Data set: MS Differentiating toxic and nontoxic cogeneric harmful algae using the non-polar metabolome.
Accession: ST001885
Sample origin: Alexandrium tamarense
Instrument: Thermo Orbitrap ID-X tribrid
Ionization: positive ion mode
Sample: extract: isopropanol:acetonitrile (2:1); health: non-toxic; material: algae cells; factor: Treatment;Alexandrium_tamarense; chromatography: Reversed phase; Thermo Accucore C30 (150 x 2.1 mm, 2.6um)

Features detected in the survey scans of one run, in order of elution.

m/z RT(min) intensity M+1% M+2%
466.410 1.75 7.5e5 - -
532.348 1.75 5.3e5 - -
409.274 1.75 5.3e5 38 -
495.333 1.75 5.1e5 40 -
674.426 1.75 4.6e5 32 -
308.280 1.76 2.3e6 20 -
357.261 1.76 1.4e6 22 -
422.384 1.76 1.2e6 18 -
596.343 1.76 7.5e5 - -
520.384 1.76 7.2e5 - -
313.235 1.77 6.4e5 - -
752.473 1.77 6.0e5 46 -
598.395 1.78 7.9e5 - -
692.416 1.79 3.7e6 46 9
906.672 1.79 5.5e5 52 -
734.463 1.79 4.4e5 58 19
476.358 1.80 2.4e6 28 -
708.411 1.80 2.1e6 43 11
664.385 1.80 1.9e6 38 10
482.332 1.80 1.5e6 25 -
680.379 1.80 1.2e6 42 11
303.253 1.80 5.9e5 - -
514.374 1.80 5.8e5 27 -
510.364 1.80 4.5e5 - -
465.306 1.80 4.2e5 24 -
487.288 1.81 7.1e5 28 -
709.356 1.81 4.2e5 43 -
669.340 1.81 4.2e5 55 -
544.363 1.82 2.2e6 33 22
698.426 1.82 7.7e5 45 -
568.387 1.82 4.3e5 62 -
1030.688 1.83 5.9e5 52 13
524.361 1.83 5.7e5 56 -
746.526 1.83 4.5e5 35 -
326.378 1.84 8.4e5 28 -
702.500 1.84 8.2e5 38 -
986.662 1.84 7.6e5 45 23
502.348 1.84 5.6e5 51 -
564.389 1.85 1.4e6 39 7
658.474 1.85 1.4e6 35 7
942.636 1.85 9.6e5 50 20
480.335 1.85 5.7e5 49 -
614.447 1.85 2.6e6 34 6
284.331 1.85 2.4e6 18 -
898.610 1.85 1.6e6 55 11
448.291 1.85 4.9e5 25 -
570.421 1.86 3.9e6 31 4
854.584 1.86 2.0e6 48 13
360.362 1.86 6.8e5 - -
343.332 1.86 5.8e5 22 -
574.326 1.86 4.4e5 24 -
280.264 1.86 4.1e5 - -
526.395 1.87 3.7e6 29 3
810.558 1.87 2.8e6 42 14
718.531 1.87 6.6e5 33 -
964.714 1.87 5.5e5 39 -
711.372 1.87 5.1e5 44 -
706.416 1.87 4.8e5 43 -
894.485 1.87 4.5e5 63 -
554.426 1.87 4.4e5 - -
762.558 1.87 4.4e5 36 -
766.531 1.88 3.0e6 40 11
683.423 1.88 7.7e5 38 -
832.484 1.88 6.6e5 - -
674.505 1.88 5.8e5 39 -
722.505 1.89 3.0e6 38 8
512.356 1.89 2.0e6 32 -
482.369 1.89 1.8e6 27 -
307.227 1.89 8.7e5 26 -
352.285 1.89 4.7e5 - -
712.442 1.90 3.6e6 49 12
641.188 1.90 3.4e6 41 11
678.479 1.90 3.1e6 38 7
630.479 1.90 7.4e5 43 -
418.353 1.90 6.2e5 - -
626.426 1.90 5.2e5 24 -
355.284 1.90 4.6e5 - -
395.277 1.90 4.4e5 - -
443.298 1.90 4.4e5 - -
634.453 1.91 3.4e6 37 9
582.364 1.91 1.2e6 36 -
586.453 1.91 1.2e6 29 -
701.246 1.91 5.8e5 50 -
428.337 1.91 5.7e5 40 -
422.348 1.91 5.4e5 - -
466.374 1.91 4.6e5 27 -
399.272 1.91 4.0e5 - -
590.426 1.92 3.1e6 35 8
474.358 1.92 1.5e6 29 -
542.426 1.92 1.3e6 25 -
646.416 1.92 6.2e5 43 -
908.500 1.92 5.4e5 51 -
1265.374 1.92 4.1e5 71 -
546.400 1.93 3.4e6 27 5
365.248 1.93 2.0e6 26 -
438.343 1.93 1.4e6 - -
498.400 1.93 1.2e6 33 -
642.220 1.93 1.1e6 38 15
643.204 1.93 4.7e5 31 -
685.251 1.94 2.8e6 46 12
625.193 1.94 1.9e6 45 16
647.175 1.94 1.4e6 40 13
1249.379 1.94 1.3e6 115 53
730.441 1.94 1.3e6 44 -
454.374 1.94 1.2e6 26 -
360.362 1.94 1.2e6 35 -
666.220 1.94 9.4e5 41 12
581.399 1.94 7.4e5 58 -
670.251 1.94 5.9e5 41 -
726.458 1.94 5.1e5 60 23
417.279 1.94 4.3e5 30 -
502.374 1.95 2.4e6 28 -
402.358 1.95 1.3e6 22 -
392.267 1.95 1.1e6 11 -
410.348 1.95 9.3e5 - -
760.542 1.95 9.2e5 38 -
492.353 1.95 6.0e5 - -
660.432 1.95 5.2e5 - -
390.255 1.95 4.8e5 - -
458.348 1.96 1.8e6 26 -
556.384 1.96 1.7e6 37 -
486.379 1.96 5.6e5 26 -
716.516 1.97 1.9e6 37 8
394.316 1.97 1.0e6 25 -
442.353 1.97 6.5e5 20 -
366.321 1.97 4.3e5 - -
672.489 1.97 3.6e6 38 7
456.368 1.97 1.6e6 31 -
373.253 1.97 1.3e6 32 -
325.358 1.97 1.3e6 19 -
470.384 1.97 1.1e6 35 -
337.237 1.97 1.1e6 22 -
656.416 1.97 9.5e5 46 -
369.264 1.97 8.6e5 34 -
638.426 1.97 7.2e5 38 -
433.274 1.97 6.4e5 39 -
386.290 1.97 6.4e5 - -
365.269 1.97 5.7e5 - -
370.295 1.97 5.1e5 33 -
630.421 1.97 5.0e5 - -
341.248 1.97 4.8e5 - -
837.440 1.97 4.4e5 54 -
398.326 1.97 4.2e5 - -
419.277 1.97 4.2e5 - -
357.242 1.98 9.9e5 - -
402.300 1.98 8.9e5 - -
562.395 1.98 5.8e5 - -
832.484 1.98 5.0e5 56 -
752.494 1.98 4.1e5 46 -
590.390 1.99 1.9e6 34 -
686.447 1.99 4.9e5 - -
485.356 1.99 4.2e5 - -
840.477 2.00 2.3e6 49 12
952.678 2.00 5.8e5 47 -
1001.722 2.01 3.4e6 49 16
908.652 2.01 9.1e5 41 -
738.458 2.01 8.5e5 48 -
173.448 2.01 7.3e5 - -
652.442 2.01 7.0e5 42 -
493.476 2.01 5.3e5 - -
672.417 2.01 4.5e5 - -
487.302 2.01 4.2e5 - -
864.626 2.02 1.2e6 42 -
630.355 2.02 5.7e5 - -
1078.559 2.02 4.6e5 - -
535.321 2.03 2.9e6 42 -
820.600 2.03 2.1e6 40 -
728.425 2.03 1.5e6 26 -
1279.247 2.03 1.2e6 56 -
712.463 2.03 1.1e6 49 -
517.310 2.03 8.1e5 26 -
739.441 2.03 6.4e5 - -
181.122 2.03 5.8e5 - -
545.366 2.03 4.7e5 - -
776.573 2.04 2.5e6 51 10
630.379 2.04 1.6e6 39 -
570.358 2.04 1.1e6 56 -
480.157 2.04 1.0e6 - -
662.448 2.04 7.3e5 - -
571.342 2.04 6.2e5 - -
223.064 2.04 5.9e5 - -
977.583 2.04 5.8e5 99 -
966.045 2.04 5.7e5 53 -
595.342 2.04 4.8e5 - -
852.478 2.04 4.6e5 - -
463.131 2.05 3.2e6 28 12
445.120 2.05 1.0e6 - -
371.101 2.05 8.5e5 - -
173.449 2.05 8.2e5 - -
297.082 2.05 7.1e5 - -
1306.777 2.05 7.1e5 68 32
510.342 2.05 4.5e5 - -
974.656 2.06 1.9e6 51 -
602.427 2.06 1.5e6 52 -
752.473 2.06 1.5e6 47 -
656.437 2.06 1.3e6 - -
501.340 2.06 1.1e6 - -
655.204 2.06 1.0e6 31 -
604.406 2.06 7.7e5 - -
732.432 2.06 7.4e5 - -
